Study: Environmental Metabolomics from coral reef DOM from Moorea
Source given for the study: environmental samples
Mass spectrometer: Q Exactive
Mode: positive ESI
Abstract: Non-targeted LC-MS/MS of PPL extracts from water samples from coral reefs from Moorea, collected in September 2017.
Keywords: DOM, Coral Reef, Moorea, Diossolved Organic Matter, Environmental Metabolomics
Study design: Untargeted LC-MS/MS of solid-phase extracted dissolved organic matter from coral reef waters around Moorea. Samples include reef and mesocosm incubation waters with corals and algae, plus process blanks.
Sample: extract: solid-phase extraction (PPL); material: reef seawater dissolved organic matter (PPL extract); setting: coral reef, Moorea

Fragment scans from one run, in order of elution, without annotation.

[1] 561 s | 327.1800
81.0701   1
93.0701   1
95.0856   1
98.9843   100
107.0858   1
116.9948   2
119.0856   1
133.1013   1
157.1017   1
174.9924   18
217.1221   1
251.0007   3
277.1797   2
327.1782   63

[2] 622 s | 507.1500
97.0997   6
101.0583   5
111.0425   19
125.0945   9
129.0530   12
169.0865   7
227.1279   11
245.0554   16
263.1046   25
265.1018   8
266.1052   10
435.1997   69
471.1765   100
507.1539   46

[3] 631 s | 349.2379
79.0545   50
81.0702   100
93.0701   72
95.0857   88
105.0700   55
107.0857   67
109.0649   52
109.1014   46
119.0857   67
133.1013   53
299.1997   47
317.2111   49
317.2504   50
349.2353   86

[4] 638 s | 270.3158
144.0808   1
172.1123   7
186.1279   3
212.1437   10
214.1594   100
270.3157   93

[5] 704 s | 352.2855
81.0702   27
82.0653   8
93.0701   9
95.0857   9
96.0810   9
109.1016   23
126.1280   65
154.1227   20
166.1594   38
173.0815   9
180.1388   9
212.1650   55
220.1700   21
252.1959   100

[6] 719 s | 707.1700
91.0576   72
93.0543   19
225.0620   22
287.0079   27
288.0089   18
301.0582   22
302.0609   23
356.0710   18
357.0698   41
358.0674   40
359.0655   18
361.0256   22
362.0280   31
707.1707   100

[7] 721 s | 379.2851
81.0702   12
97.0650   19
99.0806   13
107.0857   10
177.1277   15
249.1860   13
291.1956   13
291.2685   11
301.2527   10
319.2640   11
329.2480   48
347.2592   88
361.2743   35
379.2806   100

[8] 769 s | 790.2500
91.0575   78
149.0453   13
167.0556   27
223.0636   16
225.0431   18
237.0795   89
281.0510   11
285.0096   56
299.0615   100
355.0704   86
359.0288   73
371.1010   21
373.0807   12
429.0892   28

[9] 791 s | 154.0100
84.9599   89
89.0019   25
89.9510   19
89.9627   19
90.0009   48
99.0061   31
101.0110   44
102.9708   19
112.9668   100
112.9786   15
113.0171   16
113.9638   27
130.9776   46
130.9890   26

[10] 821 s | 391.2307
76.9863   2
149.0235   100
167.0342   14
295.1328   2
391.2310   41
